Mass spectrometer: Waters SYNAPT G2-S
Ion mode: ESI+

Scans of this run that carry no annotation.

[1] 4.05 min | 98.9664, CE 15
> [97.093,999]
> [92.127,871]
> [64.038,768]
> [64.900,692]

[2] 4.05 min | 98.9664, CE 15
> [78.746,999]
> [88.748,659]

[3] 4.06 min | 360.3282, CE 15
> [360.328,999]
> [268.274,467]
> [91.046,162]
> [269.277,90]
> [92.050,19]
> [288.752,10]
> [268.300,6]
> [58.060,5]
> [320.058,5]

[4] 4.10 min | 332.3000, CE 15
> [240.265,999]
> [91.053,404]
> [241.269,230]
> [242.272,37]
> [92.056,36]
> [58.065,11]

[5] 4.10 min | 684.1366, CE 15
> [341.011,999]
> [429.083,476]
> [342.013,313]
> [266.997,266]
> [355.064,251]
> [207.027,217]
> [430.078,199]
> [147.064,142]
> [430.088,136]
> [221.085,129]
> [73.046,117]
> [343.011,116]
> [207.033,110]
> [221.079,103]
> [281.051,102]
> [357.062,95]
> [431.078,80]
> [356.064,72]
> [429.072,67]
> [324.982,67]
> [456.276,58]
> [265.013,57]
> [282.046,56]
> [400.981,55]
> [558.677,55]
> [401.973,51]
> [268.994,50]
> [343.022,48]

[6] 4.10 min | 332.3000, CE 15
> [240.265,999]
> [91.053,449]
> [241.268,167]
> [92.057,54]

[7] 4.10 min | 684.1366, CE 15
> [341.012,999]
> [429.081,698]
> [355.064,361]
> [342.012,280]
> [266.995,276]
> [221.081,260]
> [207.029,206]
> [73.046,201]
> [282.051,167]
> [147.064,161]
> [281.050,146]
> [431.082,145]
> [356.062,112]
> [267.993,96]
> [430.089,96]
> [430.079,95]
> [222.081,89]
> [285.006,84]
> [324.984,83]
> [326.980,80]
> [343.008,67]
> [474.995,62]
> [362.757,60]
> [432.072,60]
> [355.085,58]
> [343.017,56]
> [223.028,55]
> [328.966,54]

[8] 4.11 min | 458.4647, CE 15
> [458.465,999]
> [366.403,588]
> [212.235,421]
> [367.409,306]
> [213.242,63]
> [198.220,50]
> [263.208,46]
> [368.411,42]
> [253.906,34]
> [316.699,33]
> [65.041,33]
> [205.064,30]
> [85.891,28]
> [233.855,26]
> [445.358,26]
> [112.895,26]
> [271.744,25]
> [278.983,25]
> [298.104,25]
> [310.364,24]
> [367.787,23]
> [305.149,21]
> [305.803,21]
> [334.790,21]
> [346.660,21]
> [109.842,20]
> [318.085,20]
> [406.967,19]

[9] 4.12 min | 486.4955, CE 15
> [486.498,999]
> [394.436,360]
> [240.266,236]
> [395.437,98]
> [212.233,94]
> [241.266,69]
> [198.217,54]
> [468.698,54]
> [382.382,42]
> [212.239,41]
> [226.250,39]
> [405.051,33]
> [210.107,32]
> [274.933,31]
> [291.176,30]
> [415.891,28]
> [477.800,26]
> [333.257,25]
> [385.141,25]
> [394.857,25]
> [433.492,24]
> [288.749,22]
> [213.234,21]
> [288.264,21]
> [452.323,20]
> [91.051,20]
> [206.974,19]
> [368.884,18]

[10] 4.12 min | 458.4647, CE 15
> [458.466,999]
> [366.403,614]
> [212.234,244]
> [367.410,89]
> [198.220,67]
> [213.235,41]
> [365.243,38]
> [454.281,36]
> [341.011,34]
> [100.076,24]
> [416.379,22]
> [247.035,21]
> [399.334,21]
> [366.443,19]
> [366.761,19]
> [369.426,19]
> [375.728,18]
> [297.122,17]
> [367.397,15]
> [349.084,15]
> [343.051,15]
> [358.271,14]
> [359.407,14]
> [455.260,14]
> [448.500,13]
> [181.147,13]
> [349.069,13]
> [388.743,10]

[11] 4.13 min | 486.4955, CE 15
> [486.495,999]
> [394.436,390]
> [395.440,139]
> [240.265,90]
> [241.270,81]
> [290.093,40]
> [212.233,38]
> [213.238,38]
> [226.256,32]
> [227.254,31]
> [365.139,30]
> [430.285,28]
> [165.068,27]
> [408.166,27]
> [133.087,26]
> [267.914,26]
> [363.116,25]
> [426.791,25]
> [454.293,25]
> [247.038,23]
> [406.989,23]
> [450.827,21]
> [226.249,20]
> [112.896,20]
> [471.164,19]
> [79.053,19]
> [383.147,19]
> [447.288,19]

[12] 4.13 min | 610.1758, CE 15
> [266.995,999]
> [221.081,695]
> [355.067,604]
> [357.063,419]
> [355.059,404]
> [73.047,319]
> [147.064,289]
> [281.050,248]
> [401.981,220]
> [281.043,220]
> [610.177,196]
> [222.083,162]
> [400.975,145]
> [356.062,134]
> [269.000,127]
> [400.988,124]
> [248.983,114]
> [434.332,114]
> [293.012,112]
> [415.022,110]
> [489.065,106]
> [265.015,102]
> [149.042,97]
> [282.054,95]
> [356.054,92]
> [267.987,91]
> [402.975,91]
> [268.988,88]

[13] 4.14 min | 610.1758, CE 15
> [266.995,999]
> [355.067,679]
> [221.082,544]
> [357.061,419]
> [147.062,322]
> [610.175,306]
> [400.978,259]
> [281.041,233]
> [355.057,228]
> [267.995,214]
> [281.050,197]
> [282.051,179]
> [207.024,149]
> [326.963,134]
> [147.066,133]
> [73.046,132]
> [356.059,132]
> [268.990,129]
> [326.956,116]
> [281.056,113]
> [417.029,97]
> [326.833,90]
> [343.270,85]
> [223.073,77]
> [223.079,76]
> [255.227,76]
> [575.715,75]
> [354.336,73]

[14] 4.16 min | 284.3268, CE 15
> [284.326,999]
> [161.805,92]
> [122.158,85]
> [216.084,83]
> [258.219,73]
> [135.995,67]
> [78.937,65]
> [146.183,65]
> [105.064,63]
> [240.265,61]
> [237.189,60]
> [65.931,56]
> [145.062,56]
> [102.137,54]
> [132.872,54]
> [143.086,54]
> [104.875,52]
> [188.061,46]
> [170.180,42]
> [189.204,42]
> [199.040,42]
> [240.038,42]
> [161.147,40]
> [109.099,40]
> [140.838,36]
> [151.096,35]
> [83.913,33]
> [226.055,33]

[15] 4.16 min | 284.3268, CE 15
> [284.327,999]
> [224.935,125]
> [241.271,93]
> [150.088,91]
> [70.083,89]
> [125.017,82]
> [184.093,78]
> [118.146,71]
> [239.045,68]
> [275.170,64]
> [114.891,62]
> [226.040,62]
> [178.960,57]
> [220.979,55]
> [112.957,41]

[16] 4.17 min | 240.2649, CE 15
> [240.265,999]
> [213.032,135]
> [186.124,111]
> [128.059,108]
> [158.978,89]
> [172.113,83]
> [198.060,83]
> [122.093,77]
> [98.971,71]
> [237.276,71]
> [156.077,64]
> [138.091,61]
> [121.095,58]
> [163.072,55]
> [221.005,46]

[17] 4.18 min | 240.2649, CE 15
> [240.267,999]
> [214.039,205]
> [209.108,164]
> [105.069,71]
> [197.037,71]
> [158.978,52]

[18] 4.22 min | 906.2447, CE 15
> [341.014,999]
> [429.079,934]
> [355.064,736]
> [221.081,576]
> [207.028,540]
> [281.049,442]
> [906.253,411]
> [342.012,309]
> [222.082,307]
> [266.998,295]
> [356.064,283]
> [282.047,205]
> [430.084,202]
> [357.058,172]
> [283.049,145]
> [415.036,133]
> [400.975,121]
> [266.992,118]
> [112.893,114]
> [326.960,111]
> [73.047,107]
> [843.566,103]
> [378.066,102]
> [431.082,98]
> [794.444,97]
> [802.993,97]
> [784.200,95]
> [147.064,93]

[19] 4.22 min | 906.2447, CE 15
> [341.013,999]
> [355.065,955]
> [281.047,837]
> [207.030,777]
> [429.081,626]
> [356.067,513]
> [221.079,371]
> [266.994,334]
> [906.255,272]
> [341.007,268]
> [430.081,247]
> [295.099,188]
> [342.012,182]
> [357.060,172]
> [147.062,166]
> [343.014,165]
> [223.077,156]
> [221.086,154]
> [73.046,149]
> [282.048,143]
> [147.066,141]
> [267.998,124]
> [148.807,120]
> [235.163,117]
> [471.913,114]
> [503.097,112]
> [165.803,104]
> [222.080,95]

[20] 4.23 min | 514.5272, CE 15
> [514.526,999]
> [240.265,343]
> [422.465,342]
> [423.471,242]
> [422.472,119]
> [424.477,80]
> [457.716,63]
> [226.254,53]
> [91.054,38]
> [241.266,33]
> [425.187,28]
> [268.300,25]
> [496.102,16]
> [285.154,14]
> [428.136,13]
> [464.069,12]
> [171.039,12]
> [334.148,12]
> [228.269,11]
> [112.896,10]
> [213.237,10]
> [258.075,9]
> [439.253,9]
> [227.251,9]
> [233.113,9]
> [310.036,9]
> [470.831,9]
> [50.080,9]

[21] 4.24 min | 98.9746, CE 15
> [54.119,999]
> [96.077,655]
> [96.670,551]

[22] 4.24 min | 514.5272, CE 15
> [514.527,999]
> [422.467,521]
> [240.265,256]
> [423.468,93]
> [241.268,85]
> [262.950,58]
> [423.477,36]
> [423.457,32]
> [424.479,32]
> [226.250,29]
> [489.037,28]
> [273.960,27]
> [423.184,26]
> [423.881,20]
> [359.228,19]
> [412.790,19]
> [424.079,17]
> [197.114,16]
> [332.145,16]
> [334.773,14]
> [423.818,14]
> [299.071,14]
> [406.000,14]
> [424.467,13]
> [332.135,13]
> [287.031,13]
> [423.998,13]
> [212.238,13]

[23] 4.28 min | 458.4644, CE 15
> [458.465,999]
> [366.405,490]
> [212.235,278]
> [367.408,190]
> [405.493,47]
> [91.055,42]
> [187.963,42]
> [198.223,39]
> [57.008,38]
> [114.841,38]
> [204.079,37]
> [247.779,36]
> [71.096,34]
> [213.240,30]
> [211.978,29]
> [162.998,28]
> [60.045,27]
> [297.049,27]
> [52.942,26]
> [314.204,26]
> [427.855,26]
> [138.990,25]
> [155.080,25]
> [330.057,24]
> [230.842,23]
> [232.280,23]
> [353.802,23]
> [361.035,23]

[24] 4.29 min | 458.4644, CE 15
> [458.464,999]
> [366.410,335]
> [366.399,226]
> [212.234,185]
> [367.401,113]
> [91.054,72]
> [367.410,55]
> [213.237,40]
> [414.902,31]
> [303.142,25]
> [368.370,23]
> [374.249,18]
> [152.106,13]
> [144.144,12]
> [456.147,11]
> [307.105,11]
> [437.110,11]
> [198.221,9]
> [290.052,8]
> [452.887,8]

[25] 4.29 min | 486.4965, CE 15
> [486.497,999]
> [394.434,306]
> [395.438,183]
> [247.018,180]
> [240.263,148]
> [212.238,81]
> [212.229,55]
> [213.238,49]
> [394.445,48]
> [309.153,38]
> [432.349,36]
> [241.275,33]
> [471.311,30]
> [392.099,25]
> [91.051,23]
> [240.304,23]
> [318.314,22]
> [160.039,20]
> [238.247,18]
> [365.150,18]
> [91.055,18]
> [241.269,18]
> [160.067,17]
> [367.151,17]
> [469.121,17]
> [147.067,17]
> [459.400,16]
> [99.061,15]

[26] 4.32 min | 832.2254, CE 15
> [355.066,999]
> [281.048,885]
> [221.082,641]
> [356.064,475]
> [266.996,409]
> [832.231,396]
> [357.061,359]
> [341.012,291]
> [283.045,256]
> [832.214,250]
> [147.065,229]
> [73.047,208]
> [149.045,180]
> [343.011,154]
> [415.032,146]
> [342.016,136]
> [207.032,135]
> [305.854,131]
> [282.049,116]
> [356.073,107]
> [205.132,101]
> [295.097,99]
> [429.080,97]
> [282.037,95]
> [245.225,93]
> [267.995,93]
> [119.098,91]
> [391.172,89]

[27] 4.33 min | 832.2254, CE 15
> [355.064,999]
> [281.047,501]
> [832.223,375]
> [341.012,329]
> [356.067,234]
> [221.085,170]
> [73.045,154]
> [207.029,136]
> [221.079,129]
> [429.081,125]
> [147.062,123]
> [282.050,112]
> [266.997,109]
> [416.031,108]
> [400.979,100]
> [503.100,92]
> [342.011,75]
> [149.040,70]
> [147.067,69]
> [222.076,68]
> [339.031,66]
> [283.048,57]
> [208.032,56]
> [357.056,56]
> [114.891,49]
> [401.976,49]
> [200.043,49]
> [415.027,49]

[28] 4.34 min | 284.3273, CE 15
> [284.326,999]
> [205.907,117]
> [200.053,80]
> [149.026,37]
> [146.069,34]
> [161.171,34]
> [225.107,34]
> [204.980,32]
> [159.063,29]
> [180.945,28]
> [273.191,28]
> [109.064,25]
> [166.083,25]
> [204.882,25]
> [270.117,23]

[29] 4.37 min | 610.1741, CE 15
> [355.064,999]
> [221.082,874]
> [266.995,847]
> [356.065,790]
> [281.047,444]
> [223.076,417]
> [147.063,242]
> [222.083,186]
> [282.163,166]
> [610.175,166]
> [341.008,161]
> [415.022,160]
> [400.977,154]
> [327.962,152]
> [83.892,142]
> [512.505,137]
> [282.043,127]
> [357.062,125]
> [401.979,121]
> [148.068,108]
> [285.005,108]
> [358.053,100]
> [308.386,95]
> [454.465,95]
> [472.103,95]
> [521.305,95]
> [73.045,90]
> [354.075,88]

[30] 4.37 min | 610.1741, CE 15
> [266.997,999]
> [355.064,539]
> [281.048,338]
> [147.064,247]
> [221.083,193]
> [356.070,146]
> [282.047,128]
> [400.983,127]
> [207.032,126]
> [357.059,116]
> [268.995,100]
> [149.071,98]
> [400.976,97]
> [267.986,97]
> [344.016,91]
> [222.089,90]
> [442.881,86]
> [267.992,85]
> [342.017,85]
> [610.178,77]
> [356.060,75]
> [473.340,73]
> [401.974,72]
> [401.990,71]
> [533.719,67]
> [385.941,65]
> [187.956,60]
> [246.859,60]

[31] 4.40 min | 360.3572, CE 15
> [360.358,999]
> [268.296,441]
> [269.301,136]
> [91.053,135]
> [70.039,12]
> [225.851,10]
> [268.848,9]
> [65.037,9]
> [358.397,9]
> [284.093,9]
> [180.055,9]
> [338.871,8]
> [98.937,8]
> [300.175,8]
> [58.065,8]
> [152.947,7]
> [230.800,7]
> [357.279,7]
> [80.007,7]
> [226.287,7]
> [92.056,7]
> [93.060,7]
> [172.932,7]
> [71.071,6]
> [248.006,6]
> [195.088,6]
> [218.764,6]
> [270.701,6]

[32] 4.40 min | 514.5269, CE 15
> [514.528,999]
> [422.466,310]
> [240.266,164]
> [423.467,156]
> [226.250,50]
> [424.472,32]
> [241.265,24]
> [421.158,23]
> [91.055,21]
> [466.712,19]
> [359.344,18]
> [285.689,17]
> [347.136,17]
> [422.499,16]
> [198.873,13]
> [231.245,13]
> [254.092,13]
> [422.423,13]
> [487.163,13]
> [380.976,13]
> [413.446,13]
> [412.240,11]
> [486.660,11]
> [192.106,11]
> [231.105,11]
> [462.240,11]
> [401.146,10]
> [358.342,10]

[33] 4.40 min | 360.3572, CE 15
> [360.357,999]
> [268.297,365]
> [91.053,166]
> [269.299,105]
> [92.059,11]
> [65.036,9]
> [337.038,9]
> [181.086,9]
> [270.300,8]
> [92.055,8]
> [195.827,7]
> [248.177,7]
> [204.170,6]
> [327.003,6]
> [267.839,5]

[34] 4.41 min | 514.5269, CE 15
> [514.527,999]
> [422.466,376]
> [240.264,220]
> [423.466,124]
> [240.270,79]
> [241.266,63]
> [91.053,35]
> [226.247,29]
> [315.389,27]
> [279.082,21]
> [277.864,20]
> [212.236,20]
> [294.774,14]
> [469.700,14]
> [320.131,13]
> [417.104,13]
> [179.077,12]
> [470.237,12]
> [268.296,12]
> [424.184,12]
> [228.256,11]
> [420.484,11]
> [406.160,11]
> [227.257,11]
> [154.074,9]
> [272.123,9]
> [425.340,9]
> [472.978,9]

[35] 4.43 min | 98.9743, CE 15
> [72.085,999]
> [89.280,884]
> [50.743,730]

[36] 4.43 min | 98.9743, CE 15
> [93.030,999]

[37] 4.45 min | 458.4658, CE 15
> [458.464,999]
> [366.401,445]
> [212.233,171]
> [367.410,145]
> [213.236,43]
> [365.897,37]
> [91.051,34]
> [198.217,30]
> [374.147,30]
> [212.105,28]
> [344.875,28]
> [400.704,28]
> [176.983,26]
> [214.240,24]
> [397.225,23]
> [299.085,23]
> [92.057,22]
> [270.281,22]
> [326.197,22]
> [368.416,22]
> [449.987,21]
> [189.087,21]
> [342.175,20]
> [91.057,20]
> [209.108,19]
> [378.138,19]
> [199.218,19]
> [388.880,17]

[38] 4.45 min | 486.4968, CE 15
> [486.496,999]
> [394.435,293]
> [395.440,124]
> [240.263,90]
> [91.055,78]
> [394.444,72]
> [212.235,55]
> [395.449,54]
> [469.014,52]
> [458.519,47]
> [80.947,45]
> [459.382,39]
> [384.950,38]
> [240.272,37]
> [456.924,37]
> [214.247,36]
> [222.971,32]
> [430.311,30]
> [213.238,29]
> [247.097,29]
> [348.294,21]
> [476.244,20]
> [348.395,17]
> [450.161,17]
> [172.115,17]
> [188.862,16]
> [423.503,16]
> [401.978,16]

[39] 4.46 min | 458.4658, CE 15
> [458.466,999]
> [366.402,233]
> [367.407,224]
> [212.234,222]
> [366.409,172]
> [198.219,87]
> [91.053,43]
> [213.239,43]
> [250.177,42]
> [368.419,41]
> [426.869,28]
> [269.953,24]
> [229.278,18]
> [345.773,18]
> [262.103,17]
> [290.027,16]
> [423.212,15]
> [111.075,13]
> [339.661,13]
> [210.221,12]
> [226.253,12]
> [394.324,12]
> [112.894,12]
> [198.226,11]
> [341.014,11]
> [375.745,11]
> [58.066,10]
> [366.905,10]

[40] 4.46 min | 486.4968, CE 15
> [486.496,999]
> [394.437,495]
> [395.441,218]
> [240.268,156]
> [212.236,143]
> [238.842,66]
> [91.053,63]
> [304.191,54]
> [446.926,53]
> [337.741,44]
> [123.882,38]
> [264.789,38]
> [396.436,35]
> [342.945,33]
> [135.114,32]
> [444.823,30]
> [365.147,29]
> [423.494,29]
> [349.306,28]
> [179.092,28]
> [181.988,27]
> [458.156,27]
> [137.061,26]
> [393.804,25]
> [411.046,23]
> [227.251,22]
> [230.246,22]
> [217.104,20]

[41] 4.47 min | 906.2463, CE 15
> [355.067,999]
> [341.014,983]
> [281.047,788]
> [429.083,720]
> [906.244,570]
> [221.082,479]
> [355.061,410]
> [343.009,333]
> [283.042,237]
> [357.059,209]
> [222.084,193]
> [356.073,191]
> [266.994,166]
> [430.076,165]
> [207.028,165]
> [342.014,163]
> [356.059,153]
> [401.977,135]
> [549.011,130]
> [73.046,123]
> [787.176,119]
> [636.639,111]
> [333.413,107]
> [413.356,105]
> [489.042,103]
> [147.062,102]
> [501.767,102]
> [607.557,97]

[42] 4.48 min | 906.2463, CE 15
> [355.064,999]
> [429.084,833]
> [281.047,790]
> [341.013,739]
> [221.080,567]
> [906.238,352]
> [356.065,318]
> [207.029,278]
> [266.991,269]
> [342.015,178]
> [222.080,168]
> [357.063,156]
> [147.063,128]
> [430.085,105]
> [431.089,101]
> [73.046,100]
> [589.140,94]
> [888.582,94]
> [400.982,93]
> [148.061,88]
> [432.091,88]
> [536.374,88]
> [357.058,88]
> [701.770,80]
> [132.935,75]
> [896.557,70]
> [342.007,67]
> [409.945,65]

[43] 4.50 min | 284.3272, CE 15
> [284.327,999]
> [204.983,200]
> [198.122,111]
> [90.067,95]
> [56.958,79]
> [116.001,79]
> [111.114,77]
> [237.869,67]
> [149.927,63]
> [227.135,61]
> [233.982,61]
> [205.261,60]
> [62.052,59]
> [121.064,59]
> [158.938,52]
> [188.139,48]
> [195.086,44]
> [246.142,40]
> [113.891,38]
> [129.050,38]
> [129.070,38]
> [279.091,36]
> [50.034,32]
> [136.072,32]
> [196.217,32]
> [246.158,32]
> [90.059,30]
> [201.867,30]

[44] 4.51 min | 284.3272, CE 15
> [284.328,999]
> [250.967,68]
> [232.756,66]
> [251.173,50]
> [116.931,48]
> [241.262,42]
> [196.033,41]
> [122.948,35]
> [162.987,33]
> [189.782,33]
> [181.163,28]
> [140.965,26]

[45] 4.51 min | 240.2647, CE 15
> [240.264,999]
> [136.097,103]
> [140.145,84]
> [213.036,78]
> [183.117,74]
> [182.097,49]
> [204.262,49]
> [204.808,49]

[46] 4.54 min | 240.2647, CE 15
> [240.265,999]
> [160.084,365]
> [135.077,332]
> [125.021,242]
> [118.063,134]
> [135.080,125]
> [127.028,113]
> [98.972,108]
> [121.090,87]
> [196.068,77]

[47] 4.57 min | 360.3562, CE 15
> [360.357,999]
> [268.296,477]
> [269.300,147]
> [91.053,94]
> [92.057,20]
> [134.095,17]
> [183.047,16]
> [64.948,13]
> [196.240,12]
> [322.287,11]
> [243.028,10]
> [88.017,9]
> [342.234,9]
> [266.816,8]
> [96.028,8]
> [135.094,8]
> [166.005,8]
> [180.957,8]
> [292.151,8]
> [269.827,7]
> [302.280,7]
> [210.777,7]
> [65.038,7]
> [183.805,7]
> [282.080,7]
> [91.120,6]
> [265.304,6]
> [306.362,6]

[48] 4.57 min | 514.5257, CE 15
> [514.527,999]
> [422.465,400]
> [240.264,257]
> [423.472,80]
> [423.464,76]
> [241.265,39]
> [273.263,27]
> [425.479,23]
> [455.169,22]
> [212.232,21]
> [213.242,20]
> [338.327,20]
> [424.470,20]
> [254.094,19]
> [58.064,19]
> [204.079,19]
> [434.971,18]
> [440.111,18]
> [256.194,16]
> [269.299,16]
> [319.305,16]
> [317.223,15]
> [288.351,14]
> [347.144,14]
> [428.527,14]
> [348.147,14]
> [362.167,13]
> [423.502,13]

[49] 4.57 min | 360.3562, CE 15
> [360.357,999]
> [268.296,358]
> [91.054,101]
> [269.296,65]
> [269.303,39]
> [65.037,9]
> [266.295,9]
> [308.216,8]
> [270.294,8]
> [268.870,7]
> [228.081,6]
> [199.099,6]
> [267.331,6]
> [268.239,6]
> [285.937,5]
> [236.142,5]

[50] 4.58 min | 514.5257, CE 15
> [514.526,999]
> [422.465,341]
> [423.468,236]
> [240.265,210]
> [226.252,33]
> [91.054,30]
> [268.294,27]
> [254.095,20]
> [91.051,20]
> [227.250,19]
> [500.087,18]
> [402.267,17]
> [399.092,15]
> [347.140,14]
> [334.131,14]
> [208.098,13]
> [258.277,13]
> [320.138,12]
> [404.927,12]
> [436.998,12]
> [363.218,11]
> [423.355,10]
> [502.308,10]
> [305.104,9]
> [318.314,9]
> [481.386,9]
> [332.125,9]
> [358.318,9]

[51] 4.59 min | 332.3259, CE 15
> [332.326,999]
> [240.265,493]
> [91.053,196]
> [241.268,80]
> [242.271,8]
